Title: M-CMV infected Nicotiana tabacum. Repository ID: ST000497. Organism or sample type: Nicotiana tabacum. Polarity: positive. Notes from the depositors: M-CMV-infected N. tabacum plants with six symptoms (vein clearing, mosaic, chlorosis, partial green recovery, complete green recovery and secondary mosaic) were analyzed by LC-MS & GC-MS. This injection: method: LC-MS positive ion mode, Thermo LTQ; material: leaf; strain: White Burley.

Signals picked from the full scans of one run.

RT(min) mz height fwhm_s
3.94 472.2 1.5e4 5
3.94 811.6 1.4e4 6
3.94 476.3 3.5e4 5
3.94 362.2 3.4e4 2
3.94 477.4 2.8e4 3
3.94 341.4 1.7e4 5
3.94 282.2 1.5e4 3
3.95 318.3 2.8e4 2
3.95 476.6 2.0e4 3
3.95 433.5 1.8e4 3
3.96 356.4 4.0e4 2
3.96 333.2 4.0e4 2
3.96 357.3 3.1e4 2
3.96 351.2 2.9e4 2
3.96 332.4 2.9e4 2
3.96 352.2 2.2e4 2
3.96 464.3 1.9e4 5
3.96 754.6 1.6e4 4
3.96 792.7 1.6e4 2
3.96 189.1 6.1e4 2
3.96 355.3 3.2e4 2
3.96 306.2 2.4e4 5
3.96 179.2 2.4e4 6
3.96 293.3 2.1e4 3
3.96 524.4 2.1e4 2
3.96 489.9 2.1e4 2
3.96 469.3 1.9e4 7
3.96 310.2 1.8e4 2
3.96 791.6 1.6e4 4
3.96 361.4 1.5e4 7
3.97 94.2 5.0e4 72
3.97 845.7 3.3e4 2
3.97 238.2 2.6e4 2
3.97 489.1 2.6e4 2
3.97 92.1 2.2e4 3
3.97 406.2 2.2e4 2
3.97 338.3 1.6e4 3
3.97 840.4 1.6e4 3
3.97 359.2 1.5e4 3
3.98 296.0 5.2e4 3
